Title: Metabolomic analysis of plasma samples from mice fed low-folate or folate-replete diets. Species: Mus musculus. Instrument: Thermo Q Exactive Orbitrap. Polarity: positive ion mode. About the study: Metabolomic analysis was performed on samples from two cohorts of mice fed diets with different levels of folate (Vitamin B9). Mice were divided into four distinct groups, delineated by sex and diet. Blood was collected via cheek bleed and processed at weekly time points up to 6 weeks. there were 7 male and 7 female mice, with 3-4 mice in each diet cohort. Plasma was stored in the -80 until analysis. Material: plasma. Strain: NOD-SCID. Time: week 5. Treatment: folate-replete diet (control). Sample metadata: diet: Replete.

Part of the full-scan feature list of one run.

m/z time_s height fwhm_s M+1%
84.396 378 1.7e5 40 -
110.071 378 1.7e5 31 -
868.556 378 1.0e5 8 -
90.066 378 9.1e4 77 -
213.094 379 4.7e5 159 -
188.138 379 3.2e5 20 -
877.431 379 2.4e5 12 225
134.031 379 2.0e5 13 -
139.050 379 1.6e5 15 -
150.107 379 1.4e5 15 -
91.054 379 1.4e5 11 -
833.586 379 1.4e5 76 -
497.343 379 1.1e5 42 -
84.620 379 1.1e5 76 -
155.075 380 1.9e5 11 -
84.081 380 1.7e5 27 -
154.044 380 1.6e5 59 -
205.175 380 1.5e5 18 -
421.200 380 1.4e5 24 -
434.334 380 1.2e5 12 -
475.133 380 1.2e5 15 -
253.007 382 2.5e5 14 -
157.170 382 2.5e5 18 -
265.155 382 2.1e5 12 -
166.123 382 8.9e4 21 -
212.106 383 6.6e5 6 -
896.112 383 4.9e5 17 123
189.067 383 3.8e5 14 -
206.095 383 3.6e5 20 -
416.185 383 3.5e5 21 -
212.013 383 3.2e5 66 -
115.054 383 3.1e5 19 -
927.351 383 2.6e5 12 -
87.026 383 2.5e5 14 -
157.072 383 1.8e5 8 -
434.038 383 1.4e5 9 -
87.510 383 1.4e5 17 -
86.951 383 1.1e5 34 -
171.117 383 9.8e4 11 -
701.558 383 9.2e4 18 -
879.435 383 9.1e4 9 -
117.057 384 4.4e5 17 -
150.065 384 3.4e5 12 -
160.076 384 3.3e5 17 -
140.044 384 3.2e5 15 -
87.399 384 2.5e5 51 -
81.045 384 1.8e5 17 -
283.074 384 1.2e5 22 -
525.375 384 9.5e4 18 -
186.124 385 4.0e5 99 -
107.065 385 2.7e5 15 -
927.129 385 2.6e5 14 -
166.053 385 1.6e5 18 -
820.265 385 1.4e5 17 -
111.059 385 1.1e5 13 -
188.064 386 6.8e5 12 -
130.065 386 5.6e5 18 -
142.065 386 3.5e5 19 -
431.169 386 1.6e5 12 -
188.092 386 1.3e5 32 -
126.091 386 1.1e5 31 -
206.140 386 1.1e5 18 -
848.059 386 1.0e5 25 -
188.062 388 6.5e5 18 -
205.089 388 2.7e5 12 -
836.608 388 2.2e5 50 -
324.845 388 1.8e5 46 -
212.077 388 1.8e5 11 -
211.980 388 1.5e5 15 -
587.307 388 1.3e5 19 -
262.129 388 1.2e5 14 -
283.140 388 1.0e5 11 -
524.217 388 7.6e4 12 -
877.937 389 6.8e5 5 -
893.147 389 4.7e5 5 -
213.123 389 2.3e5 175 -
829.145 389 1.8e5 50 -
804.550 389 1.4e5 19 -
74.024 389 1.3e5 15 -
781.628 389 1.2e5 11 -
815.632 389 1.1e5 38 -
176.128 389 1.0e5 13 -
773.586 389 8.6e4 7 -
868.268 389 7.9e4 9 -
460.149 390 2.1e5 20 -
105.954 390 1.8e5 90 -
244.056 390 1.3e5 15 -
154.086 390 1.1e5 12 -
151.097 390 9.4e4 15 -
228.123 390 9.3e4 7 -
114.066 390 9.2e4 19 -
878.103 391 6.7e5 28 -
194.085 391 6.0e5 139 -
155.045 391 4.7e5 22 -
188.081 391 4.6e5 14 -
312.111 391 1.9e5 17 -
171.063 391 1.7e5 20 -
265.035 391 1.6e5 13 -
219.174 391 1.3e5 62 -
195.123 391 1.2e5 19 -
135.143 391 1.0e5 78 -
878.270 392 5.6e5 28 -
103.955 392 3.4e5 168 -
212.178 392 3.0e5 56 -
207.104 392 2.3e5 7 -
800.614 392 1.6e5 53 -
420.332 392 1.2e5 34 -
785.650 392 1.1e5 17 -
190.098 392 1.0e5 18 -
133.086 392 1.0e5 8 -
334.093 392 8.2e4 13 -
282.119 393 4.5e5 19 -
257.149 393 3.1e5 91 -
150.121 393 9.8e4 27 -
183.102 393 7.7e4 14 -
123.964 395 1.9e5 47 -
841.066 395 1.3e5 25 -
214.144 395 1.1e5 15 -
187.108 395 9.9e4 11 -
136.076 395 9.4e4 5 -
228.232 395 6.5e4 8 -
877.769 396 5.8e5 14 -
423.183 396 3.7e5 40 -
400.244 396 2.9e5 186 -
218.175 396 2.1e5 17 -
837.615 396 1.0e5 30 -
120.066 396 8.7e4 10 -
927.574 397 2.7e5 7 -
145.061 397 8.0e4 13 -
139.050 398 5.8e5 5 -
497.134 398 2.9e5 20 -
752.660 398 2.0e5 33 -
312.120 398 1.3e5 14 -
210.899 398 9.2e4 17 -
153.091 398 8.4e4 13 -
189.087 399 6.4e5 14 -
752.804 399 3.8e5 5 -
172.061 399 2.5e5 14 -
322.847 399 1.4e5 42 -
199.064 399 1.4e5 11 -
380.173 399 8.4e4 8 -
127.050 399 6.9e4 6 -
212.103 401 4.9e5 11 -
196.072 401 4.8e5 14 -
166.086 401 4.2e5 18 -
121.966 401 3.7e5 164 -
365.207 401 3.7e5 105 25
212.016 401 2.6e5 18 -
519.116 401 2.2e5 20 -
873.992 401 1.3e5 13 -
222.097 401 1.2e5 10 -
840.399 401 1.1e5 6 -
92.008 401 1.0e5 9 -
137.096 401 1.0e5 19 -
834.816 401 1.0e5 6 -
282.049 401 9.1e4 7 -
168.077 401 6.9e4 8 -
138.055 402 4.9e5 17 -
266.075 402 4.9e5 15 -
487.178 402 4.4e5 11 19
244.079 402 2.4e5 25 -
186.076 402 1.5e5 14 -
135.107 402 1.4e5 13 -
769.909 402 1.4e5 13 -
434.334 402 1.2e5 20 -
251.000 402 7.2e4 6 -
204.087 403 2.3e5 19 -
129.066 403 1.7e5 46 -
130.061 403 1.4e5 11 -
158.081 403 1.2e5 27 -
371.315 403 1.2e5 27 -
359.145 403 1.1e5 14 -
327.116 403 9.1e4 14 -
455.180 404 4.8e5 14 -
119.016 404 3.4e5 13 -
211.069 404 2.9e5 15 -
396.916 404 1.4e5 14 -
143.082 404 1.2e5 33 -
134.060 404 9.2e4 5 -
100.112 404 8.4e4 13 -
229.155 405 5.3e5 18 12
878.604 405 3.0e5 15 -
182.067 405 1.8e5 11 -
911.436 405 1.7e5 6 -
322.187 405 1.6e5 20 -
99.055 405 1.0e5 38 -
140.082 405 9.4e4 20 -
615.729 405 9.4e4 13 -
150.113 407 3.4e5 13 -
843.070 407 3.1e5 15 -
228.134 407 2.1e5 20 -
212.077 407 1.8e5 9 -
883.791 407 1.6e5 20 -
84.508 407 1.4e5 20 -
304.899 407 8.0e4 10 -
198.087 408 4.9e5 15 -
204.134 408 4.7e5 17 -
878.438 408 4.5e5 32 29
927.351 408 4.3e5 6 -
828.549 408 1.4e5 26 -
